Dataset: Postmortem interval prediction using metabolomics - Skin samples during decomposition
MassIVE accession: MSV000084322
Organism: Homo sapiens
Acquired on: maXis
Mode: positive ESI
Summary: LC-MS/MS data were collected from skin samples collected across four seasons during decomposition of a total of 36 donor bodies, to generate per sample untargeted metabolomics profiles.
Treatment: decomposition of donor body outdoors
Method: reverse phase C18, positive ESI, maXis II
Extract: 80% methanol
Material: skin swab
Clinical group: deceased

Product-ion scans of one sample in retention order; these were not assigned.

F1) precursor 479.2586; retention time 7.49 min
strong (>30%): 479.2596
medium (5-30%): 423.1858 367.1409
weak (<5%): 477.3326 477.3660 465.3926 347.3000 292.2363 353.2570 277.1811 284.1751 357.2567 250.1509 321.2328 131.0652 169.0138 233.8804 459.3522 267.1305 277.1477 351.3210 295.1140 466.1799 424.2198 462.3571 464.3245 319.2837 477.2887

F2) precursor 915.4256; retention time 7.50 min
strong (>30%): 601.3101 602.3120
medium (5-30%): 315.0902 499.2547 603.3133 575.2999 259.0306
weak (<5%): 527.2390 471.1869

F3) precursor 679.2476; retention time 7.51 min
strong (>30%): 365.1365 337.1051
medium (5-30%): 366.1386 338.0986 675.4716 677.4833
weak (<5%): 676.5018

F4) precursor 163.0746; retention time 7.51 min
strong (>30%): 105.0326 117.0723 106.0270

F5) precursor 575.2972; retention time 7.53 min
strong (>30%): 337.1014 365.1332 261.0994 575.2994 233.0677 366.1424
medium (5-30%): 262.9855 367.1348 365.0445 449.1819 262.1126 207.9850 260.0837 263.2459 557.3741 181.1283 274.2562 161.1180 383.2038 291.1629 413.3324 177.1263 207.0117 89.0620 221.2283 149.0461 289.1030 485.3135

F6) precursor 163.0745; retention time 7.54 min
strong (>30%): 163.0727 105.0359
medium (5-30%): 160.5517 104.9918

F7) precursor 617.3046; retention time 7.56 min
strong (>30%): 617.3068
medium (5-30%): 315.0945 259.0372 269.1367 179.0664 331.1025
weak (<5%): 389.1761 275.0318 333.1088 261.1021 487.1773 561.2459 615.4188 331.0699 178.1200 389.1164 270.1398 390.1647 177.0345 269.1075 117.0962 316.1032 277.1624 335.1288 318.1792 251.1330 247.0370 409.3540

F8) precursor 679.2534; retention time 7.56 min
strong (>30%): 365.1381 337.1034
medium (5-30%): 366.1370 338.1133 177.1138
weak (<5%): 243.0899 677.4432 337.0252

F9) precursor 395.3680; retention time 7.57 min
strong (>30%): 395.3705 159.1253
medium (5-30%): 145.0957 241.1984 193.1226 348.2734 139.1447 221.2359 147.0791 339.1980 133.1049 349.3151 357.1735 282.2348 393.1932 169.1550 265.1026 329.1875 377.3158 393.2626 175.1450 301.2648 319.2945 393.3068 237.2167 377.2943 203.1742 223.1340

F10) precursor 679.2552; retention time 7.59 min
strong (>30%): 365.1316 337.1047
medium (5-30%): 366.1409 338.1003 677.5046 677.4155 183.1038
weak (<5%): 325.1192 676.3505 335.0218 367.1040 225.0807 292.1761 224.2453 661.4616

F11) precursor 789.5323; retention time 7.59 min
strong (>30%): 789.5358
weak (<5%): 365.1293 337.1053 786.5444 552.3392 787.5267 551.3074 457.3370 453.2608 408.2788 551.3302 787.4801 363.3538 184.0696 477.3229 335.2292 611.2950 365.1563 787.6024 445.2002 785.5160 309.2585 352.1122 407.3198 507.3238 247.2444 323.2782 365.0996

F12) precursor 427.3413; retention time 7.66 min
strong (>30%): 427.3393
medium (5-30%): 111.1215 201.1652
weak (<5%): 241.1869 425.1876 330.2613 425.3284 137.1022 267.2047 271.2016 383.2512 364.3101 283.8231 105.0310 247.2342 411.3192 267.1820 163.1511 217.1880 352.2470 111.0732 195.1289 198.1282 197.0992 407.3693 127.0688 217.1647 189.1727

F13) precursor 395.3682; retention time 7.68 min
strong (>30%): 395.3714
medium (5-30%): 201.1615 109.0994 154.1290 161.1358 171.1173 89.0573 173.0031 271.1532 135.0598 229.1722 247.2365 287.2745 337.1140 105.0790 95.0820 132.0967 81.0662 203.1797 259.1012 111.1115 147.1175 223.1289 145.0908 157.1074 241.1981 375.2855 219.1817

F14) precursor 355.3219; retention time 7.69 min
strong (>30%): 319.2971 218.9995 151.1521 207.1710 255.2439 97.0926 331.3018 230.1430 241.2263 113.0243 246.2248 267.2326 331.2480 109.1079 320.3110 121.1063 297.2790 97.1043 111.1186 137.1296 139.1515 332.3055 314.2484 353.1599 167.1188 125.1189 325.3130 291.2825

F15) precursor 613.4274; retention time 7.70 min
strong (>30%): 613.4203
medium (5-30%): 427.3437
weak (<5%): 610.3333 611.4197 577.4808 425.3245 333.0905 140.1092 143.1149 611.3451 574.4419 161.1329 389.1538 611.3793 151.1093 277.2216 279.1562 295.2244 610.4481 229.1004 403.2842 484.2264 318.1666 327.1796 611.4638 171.1011 384.2737 309.2702

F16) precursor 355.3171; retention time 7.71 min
strong (>30%): 331.3079 171.1457 353.2559 113.0763 319.3010 337.3671 332.2336 265.2428 355.3207 222.0449 135.1182 283.2682 189.1109 331.2687
medium (5-30%): 332.2998 353.1681 353.3457 339.2918 324.3167 283.1631 259.1566 268.1888 338.2513 223.2033 293.1519 349.2962 267.2261 321.2990

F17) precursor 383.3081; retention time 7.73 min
strong (>30%): 383.3079 381.2617
medium (5-30%): 137.1288 286.2366 233.0680 97.1048 358.1793 381.2162 255.0596 338.2865 340.1886 123.1056 343.1768 363.2340 97.0534 135.1159 281.0909 339.3355 265.2494 167.1458 107.0830 239.2377 148.0505 257.0631 262.2433 381.1170 93.0528 360.2935

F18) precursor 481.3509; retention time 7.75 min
strong (>30%): 481.3492
medium (5-30%): 479.3219
weak (<5%): 355.3080 161.1107 189.1186 448.3536 255.1081 479.3933 217.1859 133.0045 137.0988 430.3782 123.0755 383.2516 191.1376 406.2779 447.3477 448.1862 311.1362 393.2878 446.3587 478.3914 261.0527 414.3382 466.3887 247.2130 220.0155 443.4053

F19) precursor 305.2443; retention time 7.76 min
strong (>30%): 305.2414
medium (5-30%): 107.0723 145.0915 151.0811 183.1808 267.1007 132.1060 303.2907
weak (<5%): 109.1376

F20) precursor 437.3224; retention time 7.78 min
strong (>30%): 437.3206 311.2696
medium (5-30%): 435.2714 435.3407 342.2613 312.2751 209.2121 95.0843 240.1906 297.2300 187.1465 148.1105 421.3470 419.3155 249.1929 125.0825 279.2252 249.0552 94.0382 284.1309 389.2249 185.1512 189.1544 253.1606 311.2238 165.1482 324.2250 93.0189

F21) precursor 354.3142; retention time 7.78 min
strong (>30%): 331.3059 354.3193 332.2802 151.1156 177.1604
medium (5-30%): 201.1625 207.1406 338.2426 335.3229 337.2269 221.0820 313.2829 117.0775 231.2193 297.2492 333.3083 316.9899 135.1182 205.1837 238.1198 301.2893 167.1776 269.2345 311.8789 314.7136

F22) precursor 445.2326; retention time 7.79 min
strong (>30%): 443.3323 445.2373 427.3583 409.3454 428.3597
medium (5-30%): 409.2937 123.0824 171.1153 187.1493 273.1885 269.1956 287.1946 97.0965 245.1359 410.3536 315.2396 256.1761 169.0854 227.0854 399.3607 233.0614 241.1388 141.0545 189.1243 297.2157 301.2242 217.1462 255.1600

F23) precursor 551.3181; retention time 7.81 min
strong (>30%): 551.3139
medium (5-30%): 549.3690 549.3088 457.2809 297.2801 281.1394 339.1248
weak (<5%): 189.0917 395.1786 451.2661 117.0998 249.1280 431.3421 257.1468 336.9064 293.2164 337.1065 493.2023 283.2266 421.3463 433.9480 477.2547 238.8785 235.1314 345.1231 451.1856 477.1305 298.2759

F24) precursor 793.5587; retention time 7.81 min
strong (>30%): 793.5578
weak (<5%): 551.3112 341.1978 791.4195 479.3379 365.1249 367.1435 790.5754 552.3553 195.0936 99.0787 207.1374 292.0715 437.2048 551.2562 123.1141 791.9026 431.3130 180.1319 303.2139 399.2456 790.9745 281.2163 295.2433 308.3213 449.2188 478.2690 767.5540

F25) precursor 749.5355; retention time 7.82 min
strong (>30%): 749.5374
weak (<5%): 337.1003 445.2176 341.2551 746.5750 149.0921 365.1303 179.1132 747.5181 747.5701 366.1405 435.3105 215.0569 352.2657 245.1353 433.1552 204.1521 233.1631 523.3892 554.2685 169.0834 353.2131 410.3182 557.4558 747.4982 169.1582 730.5477 159.1257

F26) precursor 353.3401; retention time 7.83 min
strong (>30%): 331.2954 195.0598 143.1024 223.2128 193.1127 283.2471 81.0672 169.2038 192.1828 179.1825 167.0754 253.1950 99.0632 335.3209 267.2177 336.3246 225.1282 332.2965 227.1667 261.1689 319.2817
medium (5-30%): 331.2463 155.1147 269.1950 195.1465 144.1358 318.2151 351.2233

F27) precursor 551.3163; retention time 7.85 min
strong (>30%): 551.3190
medium (5-30%): 549.3768 477.2624
weak (<5%): 420.2569 485.3714 549.3049 179.1709 421.1919 236.9622 243.0038 494.2346 196.1371 433.2592 339.0789 137.0905 293.2205 421.1511 496.2512 227.2183 545.3234 221.1348 549.2059 368.0621 548.4114 449.1467 477.2074 498.3491 217.1097

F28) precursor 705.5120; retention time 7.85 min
strong (>30%): 705.5122
medium (5-30%): 365.1339 540.4506 542.4421
weak (<5%): 542.3954 366.1449 703.5275 184.0787 541.4553 543.4529 702.4561 184.0609 703.5681 702.5083 337.1073 532.3286 295.2175 465.3495 522.4429 689.2607 139.0694 177.0912 367.0441 335.2902 521.1502 204.0946 703.4914 649.3036

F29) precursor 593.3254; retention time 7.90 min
strong (>30%): 593.3205 591.3408
medium (5-30%): 279.2318 211.1015 133.0925 267.2284 281.1422 538.2791 537.2694 177.1095 255.0186 110.0683 503.3876 293.1303 591.2748 166.0991 285.1749 574.4059 277.1992 402.3419 123.1238 195.0948 263.2260 311.2216 397.2555 537.1527 89.0509 211.1310

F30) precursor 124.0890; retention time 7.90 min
strong (>30%): 124.0865
medium (5-30%): 106.0787 97.0734
